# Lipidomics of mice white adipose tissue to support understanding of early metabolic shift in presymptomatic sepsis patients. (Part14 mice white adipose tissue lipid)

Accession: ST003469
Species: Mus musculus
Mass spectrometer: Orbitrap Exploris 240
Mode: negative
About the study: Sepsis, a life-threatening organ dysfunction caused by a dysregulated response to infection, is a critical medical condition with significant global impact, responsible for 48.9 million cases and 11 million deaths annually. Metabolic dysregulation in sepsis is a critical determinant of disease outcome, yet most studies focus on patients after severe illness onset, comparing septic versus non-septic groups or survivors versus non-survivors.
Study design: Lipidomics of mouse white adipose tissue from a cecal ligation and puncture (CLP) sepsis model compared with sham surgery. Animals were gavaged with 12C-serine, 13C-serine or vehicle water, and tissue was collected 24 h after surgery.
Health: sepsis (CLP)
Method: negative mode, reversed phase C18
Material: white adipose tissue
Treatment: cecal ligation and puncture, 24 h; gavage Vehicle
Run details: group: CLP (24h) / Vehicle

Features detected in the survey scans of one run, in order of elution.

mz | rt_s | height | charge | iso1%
778.044 | 352 | 1.8e5 | 1 | 65
845.518 | 353 | 7.6e5 | 1 | 46
859.535 | 353 | 4.8e5 | 1 | 50
620.306 | 354 | 1.0e6 | 1 | 36
706.504 | 354 | 6.2e5 | 1 | 41
745.499 | 354 | 3.9e5 | 1 | 48
256.955 | 354 | 5.9e5 | - | -
895.533 | 354 | 3.9e5 | 1 | 57
769.502 | 354 | 2.6e5 | - | -
794.533 | 354 | 1.9e5 | 1 | 45
836.544 | 355 | 1.0e6 | 1 | 46
939.161 | 355 | 7.6e5 | 1 | 89
656.283 | 355 | 5.3e5 | 1 | 40
630.335 | 355 | 4.0e5 | 1 | 40
744.521 | 356 | 2.7e5 | - | -
660.278 | 356 | 1.6e5 | 1 | 38
671.099 | 356 | 3.3e5 | 1 | 64
762.530 | 356 | 2.2e5 | - | -
653.088 | 356 | 2.0e5 | 1 | 47
796.548 | 356 | 1.9e5 | 1 | 50
902.113 | 356 | 1.9e5 | 1 | 90
790.509 | 357 | 1.7e5 | - | -
860.121 | 358 | 8.7e5 | - | -
870.002 | 358 | 5.6e5 | 1 | 63
832.549 | 358 | 4.2e5 | 1 | 43
816.142 | 358 | 1.9e5 | - | -
905.114 | 358 | 1.5e5 | 1 | 62
861.107 | 358 | 6.9e5 | 1 | 57
868.003 | 358 | 3.9e5 | - | -
869.004 | 358 | 3.5e5 | - | -
736.515 | 358 | 3.4e5 | 1 | 52
815.141 | 358 | 2.2e5 | - | -
930.501 | 358 | 2.1e5 | 1 | 75
808.547 | 359 | 6.4e5 | 1 | 54
205.840 | 359 | 3.6e5 | - | -
231.918 | 359 | 1.9e5 | - | -
263.889 | 359 | 1.7e5 | - | -
229.921 | 360 | 2.5e5 | - | -
341.049 | 360 | 1.9e5 | - | -
686.476 | 361 | 5.9e5 | 1 | 46
827.562 | 361 | 3.5e5 | - | -
261.892 | 361 | 2.6e5 | - | -
714.508 | 361 | 2.5e5 | - | -
764.527 | 361 | 1.9e5 | - | -
953.122 | 362 | 4.5e5 | 1 | 86
493.242 | 362 | 3.9e5 | - | -
299.002 | 362 | 3.2e5 | - | -
271.921 | 362 | 1.9e5 | - | -
826.556 | 363 | 8.5e5 | - | -
210.950 | 363 | 7.1e5 | - | -
828.565 | 363 | 3.8e5 | 1 | 38
871.534 | 363 | 3.4e5 | 1 | 49
885.541 | 363 | 2.2e5 | - | -
746.170 | 363 | 5.7e5 | 1 | 58
845.146 | 363 | 4.8e5 | 1 | 69
719.149 | 363 | 4.4e5 | - | -
774.205 | 363 | 1.7e5 | - | -
773.203 | 363 | 1.5e5 | - | -
864.070 | 364 | 5.7e5 | 1 | 64
874.100 | 364 | 5.6e5 | 1 | 59
721.146 | 364 | 4.1e5 | 1 | 54
720.149 | 364 | 3.3e5 | - | -
918.547 | 364 | 2.1e5 | - | -
856.040 | 364 | 1.9e5 | 1 | 48
683.172 | 365 | 4.0e5 | 1 | 59
841.526 | 365 | 2.6e5 | - | -
596.121 | 365 | 2.4e5 | - | -
834.588 | 365 | 1.7e5 | 1 | 47
800.504 | 365 | 1.6e5 | 1 | 66
639.127 | 365 | 1.6e5 | - | -
708.519 | 365 | 1.2e6 | 1 | 43
833.515 | 365 | 5.0e5 | - | -
862.558 | 365 | 2.8e5 | 1 | 55
764.498 | 365 | 2.3e5 | - | -
854.516 | 366 | 3.8e5 | - | -
904.486 | 366 | 3.2e5 | 1 | 73
972.474 | 366 | 1.9e5 | - | -
842.517 | 367 | 8.0e5 | 1 | 46
964.108 | 367 | 3.8e5 | 1 | 90
570.473 | 367 | 2.6e5 | - | -
992.188 | 367 | 1.8e5 | - | -
736.491 | 367 | 1.1e6 | 1 | 54
656.466 | 367 | 7.7e5 | 1 | 38
975.141 | 367 | 4.0e5 | - | -
916.485 | 367 | 2.8e5 | - | -
922.106 | 367 | 2.7e5 | - | -
1020.082 | 367 | 2.5e5 | - | -
1070.163 | 367 | 2.3e5 | - | -
876.575 | 367 | 2.2e5 | 1 | 62
819.557 | 367 | 1.8e5 | - | -
903.211 | 368 | 1.2e6 | - | -
946.203 | 368 | 8.4e5 | - | -
1026.113 | 368 | 7.4e5 | 1 | 93
878.328 | 368 | 3.6e5 | - | -
923.104 | 368 | 3.1e5 | - | -
989.208 | 368 | 3.0e5 | 1 | 86
225.032 | 368 | 2.1e5 | - | -
1030.112 | 368 | 1.8e5 | - | -
931.135 | 369 | 3.9e5 | 1 | 77
902.215 | 369 | 3.6e5 | - | -
997.162 | 369 | 2.9e5 | 1 | 80
855.520 | 369 | 2.9e5 | - | -
919.183 | 369 | 2.4e5 | 1 | 89
598.506 | 369 | 2.3e5 | - | -
821.519 | 369 | 2.2e5 | - | -
317.072 | 369 | 1.8e5 | - | -
1016.085 | 369 | 5.7e5 | 1 | 86
818.555 | 369 | 3.3e5 | - | -
831.547 | 369 | 3.1e5 | - | -
921.105 | 369 | 3.0e5 | - | -
630.450 | 369 | 2.7e5 | - | -
945.202 | 370 | 1.2e6 | - | -
904.212 | 370 | 9.8e5 | 1 | 84
939.161 | 370 | 6.9e5 | 1 | 69
972.097 | 370 | 6.7e5 | 1 | 48
618.450 | 370 | 4.4e5 | 1 | 35
1029.113 | 370 | 3.8e5 | - | -
879.326 | 370 | 3.8e5 | - | -
243.053 | 370 | 1.8e5 | - | -
974.139 | 371 | 4.8e5 | - | -
991.188 | 371 | 2.6e5 | - | -
655.158 | 371 | 2.4e5 | 1 | 65
805.103 | 371 | 2.3e5 | 1 | 48
608.246 | 371 | 2.3e5 | - | -
850.518 | 371 | 2.2e5 | - | -
1044.121 | 371 | 1.6e5 | - | -
849.442 | 371 | 4.5e5 | - | -
1018.085 | 372 | 5.5e5 | 1 | 76
854.456 | 372 | 3.5e5 | 1 | 60
830.516 | 372 | 3.1e5 | - | -
892.485 | 372 | 2.1e5 | - | -
816.449 | 372 | 1.5e5 | - | -
834.569 | 373 | 2.1e5 | 1 | 58
802.443 | 373 | 1.6e5 | - | -
848.438 | 373 | 9.4e5 | - | -
776.439 | 373 | 2.1e5 | - | -
916.426 | 374 | 4.1e5 | - | -
1437.965 | 374 | 2.4e5 | 1 | 102
978.398 | 374 | 2.2e5 | - | -
850.447 | 374 | 1.8e5 | - | -
706.482 | 375 | 1.2e6 | 1 | 45
695.484 | 375 | 6.2e5 | 1 | 28
771.517 | 375 | 3.8e5 | - | -
865.162 | 375 | 2.4e5 | - | -
1474.028 | 375 | 2.2e5 | 1 | 96
203.074 | 376 | 4.1e5 | - | -
203.082 | 376 | 3.5e5 | - | -
417.071 | 376 | 2.5e5 | - | -
615.128 | 376 | 1.9e5 | - | -
868.532 | 377 | 8.4e5 | 1 | 50
930.502 | 377 | 4.9e5 | 1 | 64
768.188 | 377 | 2.4e5 | - | -
227.494 | 377 | 2.0e5 | - | -
801.500 | 377 | 1.9e5 | - | -
852.508 | 377 | 1.7e5 | - | -
203.087 | 377 | 1.1e6 | - | -
800.146 | 377 | 7.0e5 | 1 | 75
639.127 | 377 | 5.8e5 | 1 | 40
790.514 | 377 | 3.0e5 | - | -
201.071 | 377 | 2.7e5 | - | -
878.076 | 377 | 2.4e5 | - | -
936.518 | 377 | 2.1e5 | - | -
792.515 | 377 | 1.7e5 | - | -
773.069 | 377 | 1.6e5 | - | -
842.146 | 377 | 1.5e5 | - | -
758.497 | 378 | 3.4e5 | 1 | 52
567.088 | 378 | 1.6e5 | - | -
749.166 | 379 | 5.6e5 | 1 | 48
756.175 | 379 | 3.4e5 | - | -
757.173 | 379 | 3.1e5 | - | -
998.489 | 379 | 2.4e5 | - | -
346.017 | 379 | 1.7e5 | - | -
894.547 | 379 | 1.7e5 | - | -
494.106 | 379 | 1.6e5 | - | -
772.518 | 379 | 1.6e5 | - | -
885.550 | 379 | 9.3e5 | 1 | 57
755.174 | 379 | 4.3e5 | - | -
808.036 | 379 | 3.7e5 | 1 | 57
796.549 | 379 | 2.2e5 | - | -
689.168 | 379 | 1.9e5 | - | -
1368.354 | 379 | 1.8e5 | - | -
791.519 | 379 | 1.6e5 | - | -
880.156 | 379 | 1.5e5 | - | -
694.481 | 380 | 1.2e6 | - | -
803.104 | 380 | 4.9e5 | 1 | 76
880.531 | 380 | 2.1e5 | - | -
853.134 | 380 | 1.9e5 | - | -
855.132 | 380 | 1.8e5 | - | -
931.146 | 380 | 2.4e5 | - | -
849.112 | 380 | 2.0e5 | 1 | 54
933.139 | 380 | 1.8e5 | 1 | 65
655.067 | 380 | 1.6e5 | - | -
231.932 | 380 | 1.6e5 | - | -
640.437 | 381 | 4.6e5 | - | -
963.080 | 381 | 2.7e5 | 1 | 81
261.892 | 381 | 1.9e5 | - | -
440.889 | 381 | 1.7e5 | - | -
239.903 | 381 | 1.6e5 | - | -
669.391 | 382 | 1.1e6 | 1 | 50
685.310 | 382 | 7.7e5 | 1 | 38
